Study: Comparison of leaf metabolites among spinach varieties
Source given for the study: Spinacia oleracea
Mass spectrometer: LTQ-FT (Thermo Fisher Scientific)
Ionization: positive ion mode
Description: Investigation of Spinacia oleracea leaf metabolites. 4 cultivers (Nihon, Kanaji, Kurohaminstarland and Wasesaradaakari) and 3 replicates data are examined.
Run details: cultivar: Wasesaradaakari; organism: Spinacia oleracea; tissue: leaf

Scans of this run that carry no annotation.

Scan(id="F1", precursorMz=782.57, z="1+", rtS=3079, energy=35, moz=[276.32,317.35,319.18,384.98,390.41,483.33,492.60,500.54,502.59,520.25,538.54,553.92,599.44,621.79,627.73,632.58,641.55,708.48,723.30,759.40,761.60,764.76], i=[19,23,23,20,30,42,19,32,42,18,21,100,33,21,37,37,41,18,70,72,33,40])

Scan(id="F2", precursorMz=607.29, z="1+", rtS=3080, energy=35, moz=[473.25,547.30,548.28,575.28,579.39], i=[2,100,12,6,2])

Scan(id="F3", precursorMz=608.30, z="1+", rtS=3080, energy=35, moz=[516.21,547.46,548.31,549.24,576.25,580.36], i=[2,14,100,8,7,3])

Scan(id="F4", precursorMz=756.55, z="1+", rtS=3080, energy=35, moz=[317.32,381.23,397.62,419.56,434.14,478.06,478.87,496.21,500.17,501.44,502.31,529.28,573.54,601.34,615.55,627.57,628.65,629.78,661.85,738.66,739.61,740.41], i=[27,18,32,18,49,62,31,78,100,57,27,19,27,53,25,26,61,21,19,32,44,95])

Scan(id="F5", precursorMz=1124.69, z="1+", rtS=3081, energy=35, moz=[864.51,995.71,1038.59,1065.84,1066.67,1096.66,1106.59], i=[2,7,4,18,100,3,28])

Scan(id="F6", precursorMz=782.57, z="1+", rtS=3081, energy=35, moz=[385.52,455.16,459.44,461.36,500.45,505.32,553.38,599.37,632.34,641.37,665.85,672.19,681.49,691.85,736.64,739.27,740.71,758.94,761.39,764.47,765.46,767.72], i=[23,43,29,20,68,59,100,21,29,46,36,17,25,43,26,40,29,36,19,45,26,15])

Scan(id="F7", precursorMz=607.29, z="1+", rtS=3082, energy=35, moz=[547.26,548.29,575.23,579.26], i=[100,16,6,2])

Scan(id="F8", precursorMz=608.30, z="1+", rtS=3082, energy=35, moz=[547.44,548.30,549.24,576.27,580.24], i=[25,100,10,7,3])

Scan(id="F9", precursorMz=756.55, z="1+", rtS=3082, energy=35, moz=[221.49,307.29,317.13,387.63,478.34,496.35,500.35,501.59,502.68,539.22,574.78,593.59,599.39,600.52,606.01,607.35,628.08,688.40,710.70,737.74,739.68,740.54], i=[18,24,27,13,50,63,60,16,13,53,20,20,18,100,15,16,23,37,21,20,43,51])

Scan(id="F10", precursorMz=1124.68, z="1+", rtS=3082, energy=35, moz=[864.51,995.56,1038.75,1066.59,1096.69,1106.64], i=[2,7,4,100,3,27])

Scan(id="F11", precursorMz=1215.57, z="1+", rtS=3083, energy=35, moz=[648.33,709.86,830.08,850.34,866.20,903.48,1121.99,1123.85,1154.92,1197.01], i=[26,100,40,15,17,41,53,70,47,80])

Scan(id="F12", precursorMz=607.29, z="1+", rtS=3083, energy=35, moz=[547.26,548.35,575.26,579.27], i=[100,16,7,2])

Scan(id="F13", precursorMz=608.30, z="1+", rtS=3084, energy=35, moz=[547.31,548.28,549.29,575.46,576.30,580.28], i=[32,100,6,3,6,2])

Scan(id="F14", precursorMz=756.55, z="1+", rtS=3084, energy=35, moz=[317.30,475.06,476.23,478.44,496.27,500.41,501.20,511.33,518.36,525.28,535.57,566.14,594.60,597.35,599.52,600.33,601.27,628.89,654.08,673.61,701.20,739.60], i=[17,10,14,48,30,100,45,8,31,8,12,12,16,9,10,35,32,13,14,10,11,54])

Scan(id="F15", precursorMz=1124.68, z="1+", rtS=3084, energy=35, moz=[995.63,1038.76,1066.52,1096.55,1106.63], i=[6,4,100,4,25])

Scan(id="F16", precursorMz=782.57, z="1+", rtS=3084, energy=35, moz=[315.19,334.14,460.39,461.41,469.32,472.18,489.86,500.54,502.56,507.83,518.29,519.25,520.33,522.03,571.70,637.37,641.30,641.92,658.67,719.18,762.68,763.89], i=[17,14,73,100,14,16,16,41,30,14,28,16,42,19,18,25,24,43,16,20,25,20])

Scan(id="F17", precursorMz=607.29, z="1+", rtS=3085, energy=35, moz=[547.30,548.30,575.20,579.32], i=[100,16,6,3])

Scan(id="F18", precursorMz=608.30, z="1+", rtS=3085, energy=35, moz=[547.41,548.29,549.25,575.37,576.29,580.27], i=[31,100,7,2,7,2])

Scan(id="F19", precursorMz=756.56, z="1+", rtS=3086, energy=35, moz=[369.31,384.27,454.70,461.56,468.34,478.39,490.41,496.29,500.36,501.54,502.56,511.32,518.29,594.38,600.32,601.24,607.67,615.31,627.51,737.65,739.61,740.61], i=[32,17,13,20,20,80,15,25,100,27,22,27,12,18,61,13,14,14,19,14,20,63])

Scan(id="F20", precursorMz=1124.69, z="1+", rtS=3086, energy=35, moz=[995.60,1038.54,1066.54,1096.56,1106.57], i=[6,4,100,4,23])

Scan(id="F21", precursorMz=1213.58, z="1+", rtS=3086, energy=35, moz=[653.21,829.99,1156.98], i=[81,100,40])

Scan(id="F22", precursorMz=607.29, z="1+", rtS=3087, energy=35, moz=[547.29,548.27,575.25,579.34], i=[100,13,6,2])

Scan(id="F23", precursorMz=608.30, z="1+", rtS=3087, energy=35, moz=[547.50,548.27,549.29,576.25,580.30], i=[26,100,7,6,3])

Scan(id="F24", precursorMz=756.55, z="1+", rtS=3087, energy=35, moz=[314.40,317.07,336.30,460.42,478.48,496.29,500.32,501.72,502.57,542.54,543.27,593.53,598.90,600.14,600.94,601.65,608.35,620.08,653.15,664.54,739.21,740.16], i=[9,13,22,11,58,68,100,20,16,13,11,7,15,40,14,21,7,7,12,10,19,60])

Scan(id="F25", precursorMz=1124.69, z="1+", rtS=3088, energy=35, moz=[995.64,1038.62,1066.52,1096.65,1106.63], i=[7,4,100,4,23])

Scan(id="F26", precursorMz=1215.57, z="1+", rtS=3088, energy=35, moz=[566.18,656.24,829.97,1140.21,1188.02], i=[75,52,48,100,35])

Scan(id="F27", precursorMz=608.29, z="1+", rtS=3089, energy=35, moz=[547.49,548.31,549.31,576.25,580.37], i=[21,100,8,7,2])

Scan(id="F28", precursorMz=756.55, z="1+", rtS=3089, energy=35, moz=[289.31,317.44,370.46,416.43,417.19,434.75,447.23,463.02,478.18,496.33,500.51,501.52,518.39,599.76,600.41,601.52,698.44,709.62,724.16,739.13,739.77,740.47], i=[13,21,7,6,18,7,15,25,64,14,100,33,31,23,18,13,12,10,20,19,19,16])

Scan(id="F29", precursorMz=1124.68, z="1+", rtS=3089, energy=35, moz=[995.58,1038.73,1066.50,1096.65,1106.71], i=[5,4,100,4,26])

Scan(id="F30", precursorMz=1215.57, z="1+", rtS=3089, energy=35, moz=[830.01,933.51,1187.96], i=[100,72,77])

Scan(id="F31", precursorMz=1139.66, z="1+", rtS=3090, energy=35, moz=[1010.53,1053.58,1081.52,1111.55,1121.58], i=[4,3,100,3,39])

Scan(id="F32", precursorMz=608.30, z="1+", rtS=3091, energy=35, moz=[547.51,548.29,549.29,576.30,580.34], i=[23,100,8,7,2])

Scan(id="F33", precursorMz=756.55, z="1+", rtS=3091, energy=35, moz=[307.65,419.13,422.18,478.32,496.29,500.21,500.86,501.47,502.33,573.29,575.56,593.44,594.36,600.36,601.40,615.28,628.46,664.39,709.72,738.65,739.70,740.46], i=[17,5,7,46,15,100,23,39,6,4,4,11,15,24,39,6,13,7,5,32,18,12])

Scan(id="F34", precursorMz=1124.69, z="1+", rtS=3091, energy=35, moz=[994.90,995.59,1038.45,1062.60,1066.06,1066.68,1096.65,1106.59], i=[2,9,6,2,22,100,5,31])

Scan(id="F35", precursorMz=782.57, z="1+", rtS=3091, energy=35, moz=[315.04,443.58,451.54,461.01,500.35,519.53,520.29,522.24,526.44,550.62,571.72,620.41,641.45,655.73,672.38,723.20,736.41,746.70,758.96,762.34,763.54,764.88], i=[23,19,25,15,16,100,14,27,19,18,18,14,24,26,30,19,23,26,24,85,36,37])

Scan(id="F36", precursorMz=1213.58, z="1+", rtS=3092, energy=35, moz=[500.19,649.07,830.01,1067.45,1079.40,1103.09,1157.67], i=[21,26,100,58,15,20,23])

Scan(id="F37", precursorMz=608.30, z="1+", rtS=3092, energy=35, moz=[547.42,548.34,549.30,576.18,580.31], i=[34,100,7,6,2])

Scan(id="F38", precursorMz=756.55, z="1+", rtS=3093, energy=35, moz=[243.29,317.21,325.36,367.57,421.23,461.19,478.47,496.15,500.38,518.23,545.28,573.46,584.62,598.79,600.40,609.40,615.26,628.32,711.01,721.26,739.69,740.67], i=[13,37,14,10,17,33,100,39,36,22,16,35,7,23,26,9,13,39,5,12,42,40])

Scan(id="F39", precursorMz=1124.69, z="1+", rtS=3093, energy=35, moz=[864.48,994.96,995.74,1038.69,1065.90,1066.65,1096.57,1106.62], i=[2,3,6,4,19,100,5,29])

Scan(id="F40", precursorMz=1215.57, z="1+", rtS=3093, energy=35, moz=[527.40,619.44,875.02,880.16,937.62,1046.32,1061.57,1171.00], i=[58,100,18,69,14,69,52,18])

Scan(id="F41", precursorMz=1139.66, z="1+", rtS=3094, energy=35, moz=[1010.54,1053.56,1081.59,1111.73,1121.63], i=[4,3,100,3,37])

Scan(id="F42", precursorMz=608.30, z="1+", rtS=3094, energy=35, moz=[547.33,548.31,549.26,576.24,580.32], i=[19,100,8,6,2])

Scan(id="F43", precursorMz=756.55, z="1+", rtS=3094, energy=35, moz=[320.11,358.74,394.35,431.67,478.48,495.58,496.19,496.87,500.33,518.58,546.49,552.36,573.34,600.80,614.25,629.68,666.11,701.16,725.92,737.20,739.84,741.56], i=[12,8,12,9,59,20,26,27,100,16,12,8,9,65,10,10,8,12,10,9,19,10])

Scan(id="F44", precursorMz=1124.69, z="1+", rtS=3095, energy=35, moz=[864.50,994.74,995.59,1038.63,1065.83,1066.66,1096.62,1106.59], i=[2,2,7,5,22,100,3,31])

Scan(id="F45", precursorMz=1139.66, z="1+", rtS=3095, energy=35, moz=[1010.51,1053.54,1081.55,1082.53,1111.52,1121.56], i=[5,3,100,2,3,40])

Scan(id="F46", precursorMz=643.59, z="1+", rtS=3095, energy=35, moz=[364.91,366.16,371.17,387.31,399.17,418.63,429.13,431.20,445.50,450.32,471.11,478.21,489.73,532.41,547.46,597.54,610.31,611.38,614.24,615.44,625.27,626.27], i=[9,4,6,6,5,4,6,17,4,12,3,20,3,4,4,5,7,8,5,4,100,12])

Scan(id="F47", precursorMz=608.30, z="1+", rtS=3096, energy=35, moz=[547.33,548.30,549.32,576.25], i=[22,100,7,6])

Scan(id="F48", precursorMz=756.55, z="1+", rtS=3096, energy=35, moz=[317.17,478.46,496.39,500.40,501.72,502.44,504.43,528.57,545.01,573.29,599.49,600.53,601.53,615.51,617.31,666.06,669.63,682.15,709.94,710.60,739.46,740.58], i=[22,40,40,88,45,22,18,23,11,29,81,100,25,14,26,12,19,11,13,21,47,32])

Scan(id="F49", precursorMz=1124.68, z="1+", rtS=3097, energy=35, moz=[899.50,995.61,1038.60,1065.95,1066.65,1096.61,1106.57], i=[2,7,4,18,100,4,26])

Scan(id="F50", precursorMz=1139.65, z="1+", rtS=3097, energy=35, moz=[1010.42,1053.65,1081.57,1111.65,1121.60], i=[5,4,100,3,37])

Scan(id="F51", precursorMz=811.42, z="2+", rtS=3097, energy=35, moz=[439.12,489.56,666.28,666.99,671.76,680.25,680.96,723.03,728.04,736.88,737.91,788.46,793.15,793.91,995.51,1065.42,1066.53,1164.58,1165.52,1166.68,1221.83,1222.65], i=[2,7,14,2,4,39,11,15,5,100,5,18,4,9,3,4,5,7,13,5,4,7])

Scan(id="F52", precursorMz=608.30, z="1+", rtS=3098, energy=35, moz=[547.41,548.26,549.40,576.33,580.36], i=[21,100,9,6,2])

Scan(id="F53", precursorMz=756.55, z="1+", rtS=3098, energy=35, moz=[381.37,419.44,431.22,435.34,478.20,496.43,500.40,501.45,503.75,518.20,574.43,578.77,601.56,617.78,627.83,682.45,703.24,709.38,710.55,734.31,739.66,740.60], i=[21,20,24,38,67,76,91,58,45,42,33,21,29,49,41,26,32,17,18,33,100,46])

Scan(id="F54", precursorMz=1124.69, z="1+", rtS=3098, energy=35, moz=[995.60,1038.57,1066.49,1067.59,1096.55,1106.63], i=[8,4,100,2,4,25])

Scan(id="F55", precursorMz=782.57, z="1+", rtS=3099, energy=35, moz=[263.95,384.50,416.07,461.41,500.39,503.40,505.28,518.96,519.83,536.62,541.70,573.41,599.84,601.73,641.43,643.71,691.71,698.90,722.22,762.39,764.42,766.21], i=[26,24,45,62,64,53,43,83,18,26,49,44,19,22,33,53,36,100,18,23,97,42])

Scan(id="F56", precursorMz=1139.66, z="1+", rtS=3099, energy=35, moz=[1010.48,1053.55,1081.57,1111.66,1121.57], i=[4,4,100,2,38])

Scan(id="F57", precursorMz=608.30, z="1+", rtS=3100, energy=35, moz=[547.32,548.32,549.34,576.27,580.31], i=[22,100,9,7,3])

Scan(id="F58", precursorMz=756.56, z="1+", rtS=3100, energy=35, moz=[317.34,478.24,496.59,500.34,501.33,528.15,538.69,573.49,589.38,593.43,599.52,600.38,615.73,628.06,643.23,670.70,710.61,727.14,737.34,739.33,739.97,740.65], i=[12,60,31,100,6,8,8,9,11,13,29,59,12,21,12,10,30,18,8,60,12,34])

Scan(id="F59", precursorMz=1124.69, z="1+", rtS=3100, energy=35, moz=[864.51,994.84,995.60,1038.71,1065.83,1066.66,1096.66,1106.57], i=[2,2,8,3,19,100,4,28])

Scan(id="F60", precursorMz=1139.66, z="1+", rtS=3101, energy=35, moz=[1010.51,1053.56,1081.61,1111.63,1121.60], i=[5,4,100,3,37])

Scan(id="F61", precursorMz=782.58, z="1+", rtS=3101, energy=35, moz=[333.23,336.59,349.30,426.31,500.47,505.28,518.65,519.37,520.28,522.38,553.26,554.31,561.75,569.77,582.79,641.42,646.63,725.94,738.82,762.69,765.75,776.47], i=[25,41,34,38,48,73,26,45,43,72,100,38,46,36,37,31,29,32,23,25,46,37])

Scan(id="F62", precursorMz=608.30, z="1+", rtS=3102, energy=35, moz=[516.21,547.43,548.35,549.32,576.18,580.38], i=[2,20,100,9,6,2])

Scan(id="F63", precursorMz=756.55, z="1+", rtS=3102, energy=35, moz=[317.82,401.90,468.90,478.43,496.48,500.37,501.42,502.55,518.19,549.63,572.95,573.62,599.53,600.86,601.60,609.58,615.23,654.26,667.94,709.78,739.64,740.64], i=[11,14,27,11,100,30,7,6,13,18,23,10,50,97,3,9,9,28,7,44,20,69])
